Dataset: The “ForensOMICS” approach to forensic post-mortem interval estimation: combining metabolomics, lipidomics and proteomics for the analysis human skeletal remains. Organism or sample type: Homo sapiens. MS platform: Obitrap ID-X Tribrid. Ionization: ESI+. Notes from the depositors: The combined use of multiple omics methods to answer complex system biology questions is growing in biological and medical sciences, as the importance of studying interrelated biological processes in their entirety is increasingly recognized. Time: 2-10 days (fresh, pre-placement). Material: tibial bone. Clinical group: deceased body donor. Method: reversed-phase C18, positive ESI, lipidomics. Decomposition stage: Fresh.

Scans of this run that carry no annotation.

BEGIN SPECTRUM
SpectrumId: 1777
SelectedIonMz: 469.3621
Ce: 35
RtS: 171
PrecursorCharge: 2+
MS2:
133.0859 ... 100; 173.4577 ... 20; 177.1123 ... 57; 199.1254 ... 18; 221.1386 ... 31
283.1757 ... 28; 284.1788 ... 22; 340.2101 ... 19; 459.2810 ... 13; 503.3071 ... 11
END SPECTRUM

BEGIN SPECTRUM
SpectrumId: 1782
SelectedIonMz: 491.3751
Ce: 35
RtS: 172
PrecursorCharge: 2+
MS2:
102.0674 ... 12; 133.0859 ... 100; 173.4639 ... 30; 177.1121 ... 53; 199.1254 ... 14
221.1386 ... 30; 362.2226 ... 28; 459.2824 ... 12; 503.3076 ... 12; 547.3314 ... 15
END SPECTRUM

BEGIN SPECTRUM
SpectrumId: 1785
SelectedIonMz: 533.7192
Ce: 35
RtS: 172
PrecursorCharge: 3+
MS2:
133.0859 ... 30; 173.4583 ... 100; 177.1119 ... 23; 392.2469 ... 11; 443.0771 ... 13
583.6593 ... 12; 667.3829 ... 13; 743.4642 ... 12; 1176.5334 ... 13; 1554.5970 ... 13
END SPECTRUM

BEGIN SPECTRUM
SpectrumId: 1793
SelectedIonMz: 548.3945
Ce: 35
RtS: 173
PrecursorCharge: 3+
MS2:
173.4623 ... 92; 177.1122 ... 100; 199.1251 ... 36; 221.1385 ... 74; 341.3414 ... 23
406.2502 ... 38; 540.9041 ... 28; 591.3594 ... 22; 635.3859 ... 25; 679.4131 ... 23
END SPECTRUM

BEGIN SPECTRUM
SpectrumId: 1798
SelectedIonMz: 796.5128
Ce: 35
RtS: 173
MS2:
89.0597 ... 40; 115.0587 ... 32; 143.0435 ... 37; 143.8340 ... 38; 189.0990 ... 46
214.7481 ... 46; 226.2652 ... 46; 227.2006 ... 100; 396.8763 ... 56; 633.6934 ... 50
END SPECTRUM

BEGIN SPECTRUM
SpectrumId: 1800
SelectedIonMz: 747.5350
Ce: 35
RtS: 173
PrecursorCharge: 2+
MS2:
133.0859 ... 100; 173.4622 ... 32; 177.1122 ... 55; 199.1253 ... 12; 221.1385 ... 27
265.1646 ... 10; 341.3424 ... 14; 385.3681 ... 14; 739.5220 ... 13; 747.5368 ... 26
END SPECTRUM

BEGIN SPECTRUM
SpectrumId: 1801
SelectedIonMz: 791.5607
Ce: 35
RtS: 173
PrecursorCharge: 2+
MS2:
133.0859 ... 100; 173.4613 ... 83; 177.1122 ... 50; 199.1250 ... 12; 221.1386 ... 32
309.1911 ... 13; 341.3417 ... 15; 385.3685 ... 17; 791.5705 ... 28; 1256.9016 ... 11
END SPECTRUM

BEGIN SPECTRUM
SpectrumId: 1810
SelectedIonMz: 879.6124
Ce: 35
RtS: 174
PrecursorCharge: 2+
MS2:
173.4602 ... 23; 185.1697 ... 2; 248.4296 ... 2; 337.5936 ... 2; 337.8467 ... 2
412.7326 ... 3; 416.0852 ... 2; 881.6161 ... 100; 1509.1992 ... 3
END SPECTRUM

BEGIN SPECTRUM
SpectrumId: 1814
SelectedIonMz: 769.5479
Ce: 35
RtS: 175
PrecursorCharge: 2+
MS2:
133.0858 ... 100; 173.4618 ... 27; 177.1121 ... 55; 221.1384 ... 31; 229.6518 ... 11
341.3422 ... 18; 353.2186 ... 11; 385.3683 ... 16; 769.5449 ... 19; 1256.9034 ... 13
END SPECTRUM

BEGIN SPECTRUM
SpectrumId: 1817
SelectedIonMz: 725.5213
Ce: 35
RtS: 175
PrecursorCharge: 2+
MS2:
133.0859 ... 100; 173.4631 ... 39; 177.1122 ... 47; 221.1383 ... 35; 309.1906 ... 13
341.3421 ... 20; 385.3689 ... 14; 717.0076 ... 16; 725.5219 ... 36; 1004.6218 ... 13
END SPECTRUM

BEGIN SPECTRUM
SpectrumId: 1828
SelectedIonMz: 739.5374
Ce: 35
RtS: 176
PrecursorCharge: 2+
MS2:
133.0859 ... 36; 173.4546 ... 38; 173.4641 ... 100; 177.1118 ... 13; 1433.0074 ... 45
1434.0062 ... 73; 1435.0149 ... 18; 1436.1532 ... 12; 1439.9745 ... 14; 1476.1890 ... 13
END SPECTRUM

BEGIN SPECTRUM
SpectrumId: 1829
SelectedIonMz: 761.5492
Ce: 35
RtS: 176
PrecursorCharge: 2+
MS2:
133.0858 ... 51; 173.4606 ... 100; 177.1120 ... 31; 221.1388 ... 17; 255.2017 ... 16
470.7233 ... 15; 761.5536 ... 47; 1023.8752 ... 17; 1477.0305 ... 53; 1478.0295 ... 60
END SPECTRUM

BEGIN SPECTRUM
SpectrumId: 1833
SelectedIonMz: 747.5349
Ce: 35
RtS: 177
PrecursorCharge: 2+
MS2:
131.0701 ... 12; 133.0858 ... 100; 173.4579 ... 97; 173.4668 ... 21; 177.1122 ... 46
221.1381 ... 23; 341.3425 ... 13; 385.3685 ... 13; 739.5197 ... 20; 747.5370 ... 14
END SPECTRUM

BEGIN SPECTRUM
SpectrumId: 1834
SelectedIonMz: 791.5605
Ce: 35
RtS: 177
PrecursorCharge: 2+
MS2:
133.0859 ... 100; 173.4547 ... 16; 173.4638 ... 60; 177.1121 ... 50; 199.1254 ... 16
221.1384 ... 22; 341.3419 ... 19; 783.0468 ... 14; 783.5482 ... 12; 1004.6247 ... 13
END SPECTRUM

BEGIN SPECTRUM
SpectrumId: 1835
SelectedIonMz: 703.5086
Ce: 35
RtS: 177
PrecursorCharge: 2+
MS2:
133.0858 ... 100; 173.4632 ... 41; 177.1122 ... 46; 199.1255 ... 13; 221.1384 ... 27
341.3418 ... 15; 385.3689 ... 10; 695.4960 ... 8; 828.5166 ... 9; 916.5652 ... 8
END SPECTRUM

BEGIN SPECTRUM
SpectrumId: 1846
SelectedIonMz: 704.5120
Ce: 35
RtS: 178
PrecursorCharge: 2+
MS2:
133.0860 ... 28; 173.4577 ... 100; 173.4668 ... 26; 706.4805 ... 55; 789.4474 ... 22
877.4955 ... 26; 921.5340 ... 24; 965.5479 ... 29; 1054.6091 ... 22; 1173.8086 ... 26
END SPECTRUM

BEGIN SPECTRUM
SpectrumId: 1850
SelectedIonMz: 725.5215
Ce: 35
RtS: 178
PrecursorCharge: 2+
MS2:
133.0858 ... 100; 173.4571 ... 32; 173.4667 ... 14; 177.1121 ... 49; 199.1253 ... 18
221.1384 ... 38; 341.3420 ... 20; 385.3688 ... 22; 725.5212 ... 27; 1004.6188 ... 12
END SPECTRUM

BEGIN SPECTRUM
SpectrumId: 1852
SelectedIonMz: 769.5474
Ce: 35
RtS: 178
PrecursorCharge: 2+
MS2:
133.0858 ... 100; 173.4638 ... 26; 177.1122 ... 49; 221.1386 ... 22; 341.3420 ... 13
353.2179 ... 15; 385.3689 ... 14; 761.5337 ... 13; 769.5457 ... 19; 916.5699 ... 12
END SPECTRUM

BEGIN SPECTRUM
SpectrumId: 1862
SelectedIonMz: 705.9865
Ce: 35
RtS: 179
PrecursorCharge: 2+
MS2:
173.4537 ... 16; 173.4631 ... 100; 532.3759 ... 11; 593.0890 ... 16; 639.0887 ... 9
661.0757 ... 12; 679.0353 ... 10; 707.4908 ... 71; 1054.5994 ... 9; 1130.7827 ... 17
END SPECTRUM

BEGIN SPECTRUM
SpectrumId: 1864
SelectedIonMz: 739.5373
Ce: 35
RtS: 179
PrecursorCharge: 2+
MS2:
133.0857 ... 45; 173.4617 ... 100; 177.1125 ... 21; 341.3418 ... 16; 838.0037 ... 16
1204.8022 ... 15; 1415.9938 ... 16; 1433.0018 ... 62; 1434.0088 ... 78; 1435.0089 ... 17
END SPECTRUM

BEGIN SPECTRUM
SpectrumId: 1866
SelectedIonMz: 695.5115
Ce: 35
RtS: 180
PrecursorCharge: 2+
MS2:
133.0859 ... 51; 147.3488 ... 17; 147.3589 ... 35; 147.3692 ... 16; 173.4552 ... 26
173.4643 ... 50; 177.1118 ... 21; 1328.9298 ... 19; 1344.9526 ... 90; 1345.9568 ... 100
END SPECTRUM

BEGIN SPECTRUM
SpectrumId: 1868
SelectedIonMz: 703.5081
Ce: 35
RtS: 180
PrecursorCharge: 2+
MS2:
133.0859 ... 100; 173.4555 ... 71; 173.4651 ... 94; 177.1122 ... 47; 221.1385 ... 30
243.1514 ... 17; 396.2072 ... 16; 703.5068 ... 18; 878.4807 ... 18; 1081.8092 ... 17
END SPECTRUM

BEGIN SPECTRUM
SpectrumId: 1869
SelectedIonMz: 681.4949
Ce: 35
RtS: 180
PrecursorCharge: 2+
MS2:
133.0858 ... 100; 173.4537 ... 28; 173.4640 ... 100; 177.1119 ... 38; 221.1392 ... 25
397.2441 ... 18; 698.8934 ... 15; 756.4935 ... 15; 828.5070 ... 16; 896.9700 ... 16
END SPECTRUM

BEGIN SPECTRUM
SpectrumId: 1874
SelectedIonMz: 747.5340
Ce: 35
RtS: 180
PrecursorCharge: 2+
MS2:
133.0859 ... 57; 173.4577 ... 100; 173.4684 ... 19; 177.1122 ... 35; 198.1687 ... 12
334.4102 ... 13; 509.7424 ... 12; 577.6665 ... 12; 749.0379 ... 14; 814.6594 ... 13
END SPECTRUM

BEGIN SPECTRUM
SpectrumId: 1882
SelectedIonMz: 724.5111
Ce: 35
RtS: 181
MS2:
87.0446 ... 100; 89.0604 ... 43; 133.0868 ... 33; 157.0882 ... 14; 159.0545 ... 13
221.2640 ... 13; 401.7244 ... 13; 583.1452 ... 14; 614.1995 ... 14; 682.0020 ... 13
END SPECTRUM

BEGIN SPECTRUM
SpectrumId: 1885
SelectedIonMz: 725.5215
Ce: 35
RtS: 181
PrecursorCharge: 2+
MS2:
133.0858 ... 100; 173.4554 ... 12; 173.4648 ... 21; 177.1121 ... 50; 199.1252 ... 14
221.1383 ... 33; 309.1905 ... 12; 341.3417 ... 19; 385.3690 ... 11; 725.5222 ... 16
END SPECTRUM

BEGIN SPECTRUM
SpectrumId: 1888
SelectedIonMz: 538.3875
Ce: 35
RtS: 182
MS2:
86.0963 ... 13; 89.0598 ... 11; 104.1069 ... 56; 104.1106 ... 9; 124.9999 ... 8
133.0856 ... 11; 184.0734 ... 100; 283.2642 ... 13; 520.3776 ... 16; 538.3873 ... 83
END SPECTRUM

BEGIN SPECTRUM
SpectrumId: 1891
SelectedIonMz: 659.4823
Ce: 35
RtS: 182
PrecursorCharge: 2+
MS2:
117.0908 ... 14; 133.0858 ... 100; 173.4571 ... 39; 173.4665 ... 16; 177.1121 ... 46
221.1385 ... 21; 341.3416 ... 14; 516.3158 ... 10; 651.4691 ... 12; 1080.7966 ... 13
END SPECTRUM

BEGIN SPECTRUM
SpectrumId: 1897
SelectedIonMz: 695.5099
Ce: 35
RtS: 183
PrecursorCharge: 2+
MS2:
133.0858 ... 53; 173.4595 ... 100; 177.1122 ... 22; 478.4665 ... 13; 1019.7183 ... 14
1278.8601 ... 15; 1327.9346 ... 14; 1344.9532 ... 92; 1345.9559 ... 73; 1346.9705 ... 14
END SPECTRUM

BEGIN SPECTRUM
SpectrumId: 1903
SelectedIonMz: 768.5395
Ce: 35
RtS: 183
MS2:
138.8540 ... 76; 188.0887 ... 87; 242.7454 ... 77; 359.7099 ... 91; 483.5456 ... 75
491.7495 ... 84; 498.6583 ... 92; 574.1316 ... 100; 682.1939 ... 89; 764.2155 ... 95
END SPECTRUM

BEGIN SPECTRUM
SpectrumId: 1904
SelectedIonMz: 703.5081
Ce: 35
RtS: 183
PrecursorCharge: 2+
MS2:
133.0858 ... 100; 173.4565 ... 34; 173.4658 ... 25; 177.1122 ... 62; 199.1254 ... 16
221.1383 ... 33; 309.1910 ... 16; 341.3419 ... 29; 385.3690 ... 21; 695.4956 ... 18
END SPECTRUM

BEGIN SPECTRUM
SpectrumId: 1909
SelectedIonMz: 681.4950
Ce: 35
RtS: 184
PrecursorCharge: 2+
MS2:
133.0859 ... 100; 173.4547 ... 13; 173.4637 ... 48; 177.1121 ... 38; 178.1157 ... 11
221.1392 ... 10; 222.1414 ... 12; 673.9803 ... 14; 683.0010 ... 11; 935.9334 ... 10
END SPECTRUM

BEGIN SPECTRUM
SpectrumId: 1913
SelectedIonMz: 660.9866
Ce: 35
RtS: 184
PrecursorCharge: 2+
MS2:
133.0858 ... 36; 147.3587 ... 44; 173.4608 ... 100; 789.4456 ... 20; 877.4974 ... 32
921.5253 ... 24; 965.5424 ... 20; 1009.5785 ... 24; 1041.7207 ... 23; 1129.7726 ... 25
END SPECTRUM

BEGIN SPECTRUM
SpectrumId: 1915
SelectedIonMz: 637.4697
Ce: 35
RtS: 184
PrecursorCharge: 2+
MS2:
117.0909 ... 15; 133.0858 ... 100; 173.4573 ... 30; 177.1122 ... 58; 199.1254 ... 18
221.1384 ... 36; 243.1517 ... 15; 341.3420 ... 18; 628.9553 ... 16; 992.7427 ... 15
END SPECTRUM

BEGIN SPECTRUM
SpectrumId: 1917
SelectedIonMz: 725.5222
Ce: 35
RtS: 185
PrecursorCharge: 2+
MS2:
133.0858 ... 100; 147.3553 ... 35; 147.3653 ... 21; 147.3761 ... 17; 173.4573 ... 58
173.4665 ... 23; 177.1122 ... 58; 221.1390 ... 22; 341.3426 ... 17; 717.5083 ... 18
END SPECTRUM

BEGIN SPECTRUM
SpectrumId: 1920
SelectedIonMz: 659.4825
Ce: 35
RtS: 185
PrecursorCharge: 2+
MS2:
117.0909 ... 14; 133.0858 ... 100; 173.4617 ... 45; 175.0966 ... 8; 177.1122 ... 54
199.1257 ... 8; 221.1384 ... 25; 309.1908 ... 8; 341.3423 ... 10; 872.5408 ... 11
END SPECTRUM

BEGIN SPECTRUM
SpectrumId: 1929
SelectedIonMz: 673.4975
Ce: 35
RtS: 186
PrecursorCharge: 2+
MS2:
133.0860 ... 76; 147.3478 ... 32; 147.3578 ... 66; 147.3679 ... 32; 173.4634 ... 100
343.1954 ... 29; 460.2859 ... 26; 673.4979 ... 98; 1300.9270 ... 59; 1301.9292 ... 75
END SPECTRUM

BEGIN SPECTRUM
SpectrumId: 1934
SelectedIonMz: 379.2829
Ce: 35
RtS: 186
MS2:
70.0650 ... 4; 104.0424 ... 3; 148.1867 ... 3; 239.2401 ... 3; 334.3111 ... 4
379.2832 ... 100
END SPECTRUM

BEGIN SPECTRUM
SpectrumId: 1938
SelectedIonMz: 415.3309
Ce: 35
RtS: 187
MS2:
101.8704 ... 1; 103.9057 ... 1; 295.1946 ... 3; 313.2051 ... 7; 331.2158 ... 2
345.9299 ... 1; 415.3304 ... 100
END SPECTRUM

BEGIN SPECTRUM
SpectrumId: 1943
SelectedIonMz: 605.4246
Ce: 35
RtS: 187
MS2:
103.0396 ... 2; 136.1151 ... 3; 163.8681 ... 2; 239.0992 ... 2; 362.9977 ... 2
605.4246 ... 100
END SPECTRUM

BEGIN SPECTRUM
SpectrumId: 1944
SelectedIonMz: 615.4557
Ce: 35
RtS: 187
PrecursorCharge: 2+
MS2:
133.0858 ... 100; 173.4534 ... 15; 173.4626 ... 75; 177.1121 ... 63; 199.1253 ... 23
221.1383 ... 42; 341.3414 ... 27; 353.2166 ... 14; 607.4435 ... 18; 784.4911 ... 19
END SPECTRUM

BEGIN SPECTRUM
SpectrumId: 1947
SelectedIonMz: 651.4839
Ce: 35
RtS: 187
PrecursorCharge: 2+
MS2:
133.0859 ... 43; 147.3443 ... 20; 147.3547 ... 43; 147.3647 ... 23; 147.3745 ... 19
173.4624 ... 100; 177.1121 ... 24; 1256.9016 ... 46; 1257.8976 ... 58; 1264.8574 ... 19
END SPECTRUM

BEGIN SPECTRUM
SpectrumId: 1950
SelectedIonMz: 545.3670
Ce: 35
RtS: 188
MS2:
227.1279 ... 13; 245.1379 ... 8; 246.1419 ... 11; 327.0683 ... 5; 339.2900 ... 9
340.2943 ... 9; 342.8072 ... 5; 496.1312 ... 5; 510.3882 ... 12; 545.3654 ... 100
END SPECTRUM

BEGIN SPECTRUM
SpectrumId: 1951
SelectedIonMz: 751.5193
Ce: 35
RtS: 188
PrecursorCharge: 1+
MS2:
97.9074 ... 1; 141.0564 ... 2; 145.9123 ... 1; 149.8129 ... 2; 162.1541 ... 2
547.1021 ... 3; 598.5043 ... 2; 639.7839 ... 2; 751.5195 ... 100
END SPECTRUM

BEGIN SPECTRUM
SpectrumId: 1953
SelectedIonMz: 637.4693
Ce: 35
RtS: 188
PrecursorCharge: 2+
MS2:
117.0909 ... 15; 133.0858 ... 100; 147.3566 ... 17; 147.3672 ... 8; 173.4552 ... 12
173.4646 ... 22; 177.1121 ... 58; 221.1383 ... 23; 341.3429 ... 10; 353.2180 ... 8
END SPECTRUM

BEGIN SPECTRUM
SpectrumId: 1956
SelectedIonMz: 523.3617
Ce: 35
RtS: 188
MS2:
70.0649 ... 2; 86.0599 ... 2; 87.0438 ... 2; 211.0939 ... 4; 332.2415 ... 2
523.3606 ... 100
END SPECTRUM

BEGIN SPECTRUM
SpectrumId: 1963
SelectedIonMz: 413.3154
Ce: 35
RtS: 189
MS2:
166.1219 ... 1; 193.1669 ... 1; 205.1711 ... 1; 408.1625 ... 1; 413.3171 ... 100
END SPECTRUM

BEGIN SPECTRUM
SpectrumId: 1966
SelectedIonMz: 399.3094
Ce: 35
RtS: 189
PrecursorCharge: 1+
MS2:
63.9199 ... 1; 91.1096 ... 1; 101.0595 ... 2; 118.1222 ... 1; 186.7875 ... 1
228.8248 ... 1; 247.0928 ... 1; 249.2206 ... 1; 341.1198 ... 1; 399.3088 ... 100
END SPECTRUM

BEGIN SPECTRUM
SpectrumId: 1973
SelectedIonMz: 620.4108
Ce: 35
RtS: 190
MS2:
89.0597 ... 6; 133.0862 ... 3; 227.2005 ... 2; 233.1901 ... 3; 277.2160 ... 6
290.3065 ... 2; 355.3373 ... 2; 491.2861 ... 3; 603.4092 ... 6; 620.4107 ... 100
END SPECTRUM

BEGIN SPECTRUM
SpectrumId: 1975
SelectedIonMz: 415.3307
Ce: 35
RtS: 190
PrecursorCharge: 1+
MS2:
66.9929 ... 1; 75.9717 ... 1; 79.0197 ... 1; 143.0264 ... 1; 263.1748 ... 1
313.2049 ... 1; 369.2102 ... 1; 415.3305 ... 100
END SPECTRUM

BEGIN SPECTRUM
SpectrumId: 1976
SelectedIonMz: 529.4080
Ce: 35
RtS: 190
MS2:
89.0597 ... 9; 94.9120 ... 6; 99.0892 ... 6; 178.9430 ... 7; 282.1872 ... 8
300.0723 ... 7; 405.7705 ... 7; 434.5035 ... 7; 529.4083 ... 100
END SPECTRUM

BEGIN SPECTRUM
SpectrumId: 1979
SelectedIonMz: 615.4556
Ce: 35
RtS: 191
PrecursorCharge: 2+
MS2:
117.0910 ... 15; 133.0858 ... 100; 173.4575 ... 64; 173.4667 ... 19; 177.1122 ... 47
221.1383 ... 17; 341.3421 ... 10; 598.4623 ... 11; 1080.7955 ... 14; 1186.3865 ... 10
END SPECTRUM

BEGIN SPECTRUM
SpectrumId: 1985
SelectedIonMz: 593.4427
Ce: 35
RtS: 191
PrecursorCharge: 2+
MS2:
117.0908 ... 13; 133.0858 ... 100; 173.4543 ... 10; 173.4634 ... 60; 177.1121 ... 40
221.1378 ... 17; 265.1653 ... 9; 341.3405 ... 9; 784.4806 ... 9; 948.7157 ... 10
END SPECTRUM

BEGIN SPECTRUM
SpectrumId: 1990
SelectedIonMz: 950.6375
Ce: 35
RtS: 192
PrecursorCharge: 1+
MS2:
176.0760 ... 2; 185.0053 ... 2; 188.0837 ... 3; 203.1066 ... 13; 219.1745 ... 3
248.3049 ... 2; 259.1693 ... 100; 347.9160 ... 3; 402.3093 ... 2; 493.0204 ... 2
END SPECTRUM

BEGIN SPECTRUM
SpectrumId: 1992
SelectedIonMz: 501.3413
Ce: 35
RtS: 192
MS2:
117.0909 ... 3; 133.0236 ... 7; 249.7815 ... 3; 340.2940 ... 3; 363.0020 ... 3
378.3102 ... 3; 501.3408 ... 100
END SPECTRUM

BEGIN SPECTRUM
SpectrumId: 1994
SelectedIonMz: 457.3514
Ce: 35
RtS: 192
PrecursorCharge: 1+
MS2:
225.0161 ... 3; 275.1101 ... 4; 395.7101 ... 3; 441.3109 ... 3; 457.3512 ... 100
END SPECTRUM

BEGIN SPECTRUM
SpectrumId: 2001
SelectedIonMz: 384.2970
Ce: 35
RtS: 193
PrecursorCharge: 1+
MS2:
94.9944 ... 20; 105.0699 ... 39; 232.9285 ... 28; 267.8377 ... 24; 324.3259 ... 100
335.2165 ... 27
END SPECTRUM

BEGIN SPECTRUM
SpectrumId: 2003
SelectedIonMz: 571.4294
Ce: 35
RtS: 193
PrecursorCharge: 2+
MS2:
117.0908 ... 16; 133.0858 ... 100; 173.4566 ... 16; 173.4662 ... 10; 177.1120 ... 54
199.1250 ... 10; 221.1383 ... 30; 243.1515 ... 9; 428.2621 ... 10; 562.9159 ... 9
END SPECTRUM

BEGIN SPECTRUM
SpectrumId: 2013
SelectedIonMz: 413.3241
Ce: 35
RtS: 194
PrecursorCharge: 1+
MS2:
82.0083 ... 1; 143.0200 ... 1; 343.9286 ... 1; 413.3241 ... 100
END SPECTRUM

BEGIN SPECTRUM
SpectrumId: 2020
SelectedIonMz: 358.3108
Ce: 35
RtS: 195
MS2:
69.0697 ... 55; 72.0808 ... 90; 87.9552 ... 52; 89.0593 ... 80; 98.0600 ... 65
125.9550 ... 57; 234.7926 ... 55; 346.9365 ... 56; 358.3098 ... 100
END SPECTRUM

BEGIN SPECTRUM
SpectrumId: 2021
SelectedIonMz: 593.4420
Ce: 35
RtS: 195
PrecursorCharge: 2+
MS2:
117.0908 ... 9; 133.0859 ... 58; 173.4565 ... 100; 173.4660 ... 65; 177.1119 ... 36
221.1388 ... 10; 278.4022 ... 10; 341.3424 ... 10; 740.4653 ... 10; 1185.2147 ... 10
END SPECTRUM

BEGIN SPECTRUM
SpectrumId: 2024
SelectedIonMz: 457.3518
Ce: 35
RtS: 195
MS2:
85.0283 ... 20; 86.0318 ... 7; 135.9006 ... 3; 289.0992 ... 9; 301.0695 ... 4
338.8668 ... 3; 345.1622 ... 11; 399.3105 ... 3; 401.2246 ... 23; 457.3512 ... 100
END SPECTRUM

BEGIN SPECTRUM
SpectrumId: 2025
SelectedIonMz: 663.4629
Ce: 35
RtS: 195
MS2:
101.0723 ... 2; 240.0670 ... 2; 327.0791 ... 5; 383.1422 ... 5; 384.2985 ... 2
439.2047 ... 10; 495.2680 ... 12; 551.3298 ... 7; 607.3942 ... 7; 663.4702 ... 100
END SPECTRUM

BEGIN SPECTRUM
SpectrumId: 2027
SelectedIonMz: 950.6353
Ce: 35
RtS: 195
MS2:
140.9368 ... 11; 148.9562 ... 12; 158.9649 ... 12; 203.1070 ... 16; 218.1044 ... 14
244.9920 ... 13; 259.1694 ... 100; 378.0418 ... 18; 401.9109 ... 16; 509.2715 ... 16
END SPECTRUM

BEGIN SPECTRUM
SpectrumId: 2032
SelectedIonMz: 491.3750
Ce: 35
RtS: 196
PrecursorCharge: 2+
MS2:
173.4579 ... 30; 319.1946 ... 36; 337.2052 ... 18; 425.2680 ... 100; 433.1753 ... 55
447.2485 ... 12; 451.1859 ... 85; 493.2546 ... 21; 493.3136 ... 69; 493.3508 ... 74
END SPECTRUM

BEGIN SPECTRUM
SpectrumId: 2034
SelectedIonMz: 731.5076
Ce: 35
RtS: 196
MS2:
82.0383 ... 5; 89.0602 ... 10; 133.0864 ... 7; 184.0746 ... 20; 393.2304 ... 6
449.2534 ... 11; 514.9390 ... 5; 615.0217 ... 6; 663.4881 ... 6; 731.5041 ... 100
END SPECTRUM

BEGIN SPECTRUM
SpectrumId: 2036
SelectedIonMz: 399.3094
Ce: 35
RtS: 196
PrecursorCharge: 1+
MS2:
144.0808 ... 3; 180.1465 ... 1; 194.0574 ... 1; 248.9964 ... 1; 263.8904 ... 1
296.2943 ... 2; 328.7414 ... 1; 399.3087 ... 100
END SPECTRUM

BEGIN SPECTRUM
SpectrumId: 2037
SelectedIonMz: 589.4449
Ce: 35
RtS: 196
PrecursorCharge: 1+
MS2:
173.8502 ... 2; 206.0219 ... 2; 335.2195 ... 12; 402.2269 ... 2; 460.3487 ... 2
480.7040 ... 2; 521.3802 ... 3; 538.3943 ... 2; 589.4421 ... 100
END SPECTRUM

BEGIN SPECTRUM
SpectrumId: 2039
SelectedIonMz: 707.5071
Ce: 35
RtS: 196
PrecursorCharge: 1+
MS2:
135.0681 ... 2; 185.8117 ... 2; 288.2592 ... 2; 325.2126 ... 3; 338.1327 ... 1
341.2212 ... 2; 433.2949 ... 3; 533.3845 ... 6; 619.4200 ... 6; 707.4969 ... 100
END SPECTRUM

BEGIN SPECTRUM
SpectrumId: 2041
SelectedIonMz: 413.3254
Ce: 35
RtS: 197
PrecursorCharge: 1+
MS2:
413.2580 ... 1; 413.2891 ... 11; 413.3240 ... 100; 413.3493 ... 1
END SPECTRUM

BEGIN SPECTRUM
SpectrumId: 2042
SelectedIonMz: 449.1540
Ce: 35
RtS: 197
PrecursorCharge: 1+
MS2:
69.0922 ... 3; 121.9642 ... 4; 159.1387 ... 3; 199.1673 ... 4; 319.1945 ... 62
337.2054 ... 21; 357.6629 ... 4; 409.9188 ... 4; 449.1533 ... 100
END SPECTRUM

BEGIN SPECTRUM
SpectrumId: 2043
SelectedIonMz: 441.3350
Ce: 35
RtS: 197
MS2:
71.9912 ... 5; 89.0595 ... 7; 129.0546 ... 5; 262.0872 ... 4; 282.1438 ... 5
283.1737 ... 4; 296.1108 ... 4; 315.1571 ... 8; 321.2112 ... 9; 441.3349 ... 100
END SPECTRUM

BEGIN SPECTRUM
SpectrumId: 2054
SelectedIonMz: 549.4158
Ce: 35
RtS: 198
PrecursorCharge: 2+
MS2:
133.0858 ... 52; 173.4618 ... 100; 177.1121 ... 37; 199.1255 ... 19; 221.1387 ... 25
243.1522 ... 18; 406.2498 ... 19; 610.8762 ... 13; 640.6737 ... 14; 1027.5184 ... 13
END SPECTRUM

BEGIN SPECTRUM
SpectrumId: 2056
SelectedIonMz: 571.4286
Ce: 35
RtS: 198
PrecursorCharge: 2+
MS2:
133.0857 ... 31; 173.4621 ... 100; 177.1121 ... 15; 221.1385 ... 12; 372.2312 ... 7
503.3700 ... 14; 504.3781 ... 7; 525.3542 ... 8; 554.4377 ... 7; 936.3130 ... 7
END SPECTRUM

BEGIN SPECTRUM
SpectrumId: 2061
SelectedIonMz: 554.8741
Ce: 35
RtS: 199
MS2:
73.0282 ... 9; 89.0596 ... 26; 103.0389 ... 10; 112.9103 ... 8; 133.0861 ... 26
264.2691 ... 22; 327.2016 ... 11; 452.8182 ... 8; 515.0923 ... 9; 554.8727 ... 100
END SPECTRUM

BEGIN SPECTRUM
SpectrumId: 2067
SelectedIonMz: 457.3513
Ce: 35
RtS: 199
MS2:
82.0223 ... 4; 85.0284 ... 17; 198.9350 ... 4; 289.0990 ... 19; 345.1624 ... 43
401.2247 ... 80; 401.6816 ... 4; 457.3514 ... 100
END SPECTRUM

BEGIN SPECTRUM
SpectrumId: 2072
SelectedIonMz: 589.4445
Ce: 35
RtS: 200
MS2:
99.0884 ... 2; 147.9784 ... 2; 170.9392 ... 2; 317.2077 ... 2; 335.2197 ... 22
368.9781 ... 2; 471.9276 ... 3; 531.3880 ... 3; 579.1241 ... 2; 589.4427 ... 100
END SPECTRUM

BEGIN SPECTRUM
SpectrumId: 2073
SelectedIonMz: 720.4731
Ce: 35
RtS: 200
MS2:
133.0865 ... 10; 153.8351 ... 12; 164.0008 ... 10; 166.8448 ... 12; 184.0749 ... 39
573.2010 ... 10; 660.3862 ... 12; 720.4838 ... 100
END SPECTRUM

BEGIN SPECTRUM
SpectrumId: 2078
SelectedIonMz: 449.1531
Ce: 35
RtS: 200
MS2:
78.0625 ... 8; 85.0246 ... 8; 89.0597 ... 14; 147.8122 ... 8; 179.9574 ... 7
205.8474 ... 8; 319.1946 ... 46; 337.2055 ... 26; 359.7688 ... 9; 449.1538 ... 100
END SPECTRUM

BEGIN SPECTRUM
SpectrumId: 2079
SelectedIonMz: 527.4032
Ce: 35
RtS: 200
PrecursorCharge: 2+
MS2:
133.0858 ... 100; 173.4575 ... 44; 173.4667 ... 16; 177.1123 ... 34; 199.1251 ... 25
221.1382 ... 29; 384.2366 ... 31; 510.4088 ... 23; 547.3339 ... 17; 591.3564 ... 15
END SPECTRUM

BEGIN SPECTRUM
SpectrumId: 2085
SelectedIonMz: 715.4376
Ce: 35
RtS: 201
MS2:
89.0601 ... 4; 138.9058 ... 4; 227.1294 ... 6; 233.0779 ... 18; 459.1989 ... 7
527.3361 ... 22; 535.6099 ... 4; 655.9645 ... 4; 702.2128 ... 4; 715.4431 ... 100
END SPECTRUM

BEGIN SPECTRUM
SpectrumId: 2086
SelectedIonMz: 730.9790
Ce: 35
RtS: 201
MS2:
89.0603 ... 19; 111.0077 ... 6; 133.0865 ... 15; 215.8708 ... 6; 416.9291 ... 7
474.1320 ... 7; 489.9577 ... 9; 530.0161 ... 7; 653.2745 ... 7; 730.9839 ... 100
END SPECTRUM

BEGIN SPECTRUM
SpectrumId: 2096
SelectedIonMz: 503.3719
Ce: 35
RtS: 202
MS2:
75.8852 ... 1; 142.0995 ... 1; 172.8741 ... 1; 183.1326 ... 1; 314.2765 ... 2
340.1063 ... 1; 343.9247 ... 1; 468.3772 ... 2; 485.3615 ... 9; 503.3719 ... 100
END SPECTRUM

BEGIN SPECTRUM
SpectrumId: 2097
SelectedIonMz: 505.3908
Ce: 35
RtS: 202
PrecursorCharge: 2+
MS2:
133.0858 ... 100; 177.1121 ... 58; 199.1254 ... 19; 221.1384 ... 29; 243.1514 ... 11
362.2231 ... 32; 362.7245 ... 19; 503.3076 ... 12; 547.3335 ... 18; 591.3589 ... 12
END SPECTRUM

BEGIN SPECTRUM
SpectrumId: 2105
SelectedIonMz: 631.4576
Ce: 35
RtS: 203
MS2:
121.1104 ... 83; 142.0807 ... 83; 177.1121 ... 100; 212.9816 ... 93; 271.0706 ... 99
399.2585 ... 86; 408.2779 ... 87; 423.5175 ... 89
END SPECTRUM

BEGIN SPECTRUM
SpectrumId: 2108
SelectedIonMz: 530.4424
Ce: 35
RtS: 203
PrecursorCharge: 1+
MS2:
80.9441 ... 76; 83.9974 ... 83; 89.0597 ... 100; 133.0864 ... 93; 138.8427 ... 87
306.2507 ... 81
END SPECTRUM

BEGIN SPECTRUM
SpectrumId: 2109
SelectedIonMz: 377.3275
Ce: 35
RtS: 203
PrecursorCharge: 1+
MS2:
73.0283 ... 43; 103.9392 ... 44; 208.9774 ... 42; 208.9894 ... 42; 238.1096 ... 42
238.2308 ... 44; 319.1949 ... 100; 334.3100 ... 87
END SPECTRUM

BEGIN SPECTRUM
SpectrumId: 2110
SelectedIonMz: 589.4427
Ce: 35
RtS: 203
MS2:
92.8605 ... 9; 92.9702 ... 9; 121.1252 ... 11; 141.1404 ... 12; 247.2974 ... 10
335.2181 ... 15; 582.3980 ... 12; 589.4398 ... 100
END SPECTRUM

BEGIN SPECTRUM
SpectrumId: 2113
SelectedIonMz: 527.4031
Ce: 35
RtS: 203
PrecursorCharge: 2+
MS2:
133.0858 ... 67; 173.4569 ... 100; 173.4664 ... 44; 177.1119 ... 42; 221.1388 ... 20
400.1454 ... 12; 415.2884 ... 12; 652.6182 ... 15; 744.4451 ... 12; 883.9141 ... 12
END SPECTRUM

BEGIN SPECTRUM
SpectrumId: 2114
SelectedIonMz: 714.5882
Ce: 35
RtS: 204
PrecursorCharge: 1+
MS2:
97.1015 ... 22; 125.0970 ... 25; 189.1135 ... 37; 191.2324 ... 24; 227.1294 ... 68
283.2652 ... 45; 339.2928 ... 100; 493.3923 ... 42; 533.4213 ... 47; 634.1934 ... 25
END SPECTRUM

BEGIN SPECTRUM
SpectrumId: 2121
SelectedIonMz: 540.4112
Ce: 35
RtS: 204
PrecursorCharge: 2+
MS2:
133.0857 ... 80; 173.4572 ... 100; 173.4666 ... 43; 177.1124 ... 24; 242.2195 ... 46
327.2017 ... 92; 328.2051 ... 58; 524.3858 ... 32; 562.6439 ... 24; 1037.7869 ... 24
END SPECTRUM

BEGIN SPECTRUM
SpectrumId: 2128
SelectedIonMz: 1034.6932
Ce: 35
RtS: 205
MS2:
259.1693 ... 21; 264.0233 ... 15; 282.9562 ... 16; 285.8682 ... 15; 371.7668 ... 16
480.7386 ... 19; 694.9138 ... 17; 844.0530 ... 17; 963.5618 ... 21; 1034.6931 ... 100
END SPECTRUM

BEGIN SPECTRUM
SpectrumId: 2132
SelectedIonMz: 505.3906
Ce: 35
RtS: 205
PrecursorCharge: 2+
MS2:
133.0859 ... 100; 173.4592 ... 86; 177.1121 ... 47; 199.1254 ... 31; 221.1384 ... 37
362.2221 ... 22; 547.3334 ... 15; 591.3535 ... 16; 635.3853 ... 11; 679.4064 ... 12
END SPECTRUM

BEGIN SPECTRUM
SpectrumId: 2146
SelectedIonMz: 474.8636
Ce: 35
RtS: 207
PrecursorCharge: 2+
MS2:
164.8699 ... 15; 173.4629 ... 100; 202.8521 ... 15; 228.8500 ... 15; 345.2102 ... 24
431.0748 ... 17; 452.2645 ... 21; 643.3948 ... 18; 712.9377 ... 18; 734.4402 ... 18
END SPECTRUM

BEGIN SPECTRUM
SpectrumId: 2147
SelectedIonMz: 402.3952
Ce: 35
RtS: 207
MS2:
85.8969 ... 29; 89.0599 ... 54; 149.0447 ... 58; 194.1983 ... 34; 232.2217 ... 31
328.8636 ... 41; 332.0748 ... 33; 360.2395 ... 100
END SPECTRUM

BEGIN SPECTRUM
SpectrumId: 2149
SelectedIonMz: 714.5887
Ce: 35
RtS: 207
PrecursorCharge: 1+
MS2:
87.0444 ... 44; 89.0601 ... 64; 133.0867 ... 51; 154.0929 ... 34; 283.2656 ... 41
339.2915 ... 72; 493.3935 ... 89; 533.4246 ... 100; 615.5038 ... 38; 714.5811 ... 36
END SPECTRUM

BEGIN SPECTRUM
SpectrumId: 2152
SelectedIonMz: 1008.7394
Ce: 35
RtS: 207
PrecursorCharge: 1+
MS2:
107.0709 ... 45; 113.8753 ... 64; 113.9213 ... 47; 133.0859 ... 100; 197.1575 ... 76
205.8034 ... 67; 406.0681 ... 85; 498.0799 ... 91; 534.0356 ... 85; 694.0952 ... 81
END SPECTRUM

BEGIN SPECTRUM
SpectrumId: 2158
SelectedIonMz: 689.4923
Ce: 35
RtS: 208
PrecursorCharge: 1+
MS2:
89.0596 ... 95; 91.0001 ... 31; 103.0682 ... 29; 133.0858 ... 53; 353.2303 ... 85
409.2562 ... 100; 521.5908 ... 32; 533.3803 ... 51; 563.5483 ... 32; 678.2440 ... 35
END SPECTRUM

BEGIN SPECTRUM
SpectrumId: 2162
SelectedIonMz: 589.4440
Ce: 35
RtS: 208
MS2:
106.8983 ... 74; 124.1604 ... 89; 154.9335 ... 94; 249.7310 ... 90; 280.7250 ... 99
329.2724 ... 77; 335.2182 ... 98; 487.2970 ... 100
END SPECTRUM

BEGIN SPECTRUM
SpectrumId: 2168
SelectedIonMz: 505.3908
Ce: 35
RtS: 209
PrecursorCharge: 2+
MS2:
133.0858 ... 100; 173.4550 ... 28; 173.4643 ... 72; 177.1121 ... 52; 199.1254 ... 17
221.1390 ... 30; 362.2210 ... 26; 491.2726 ... 14; 503.3073 ... 16; 547.3325 ... 38
END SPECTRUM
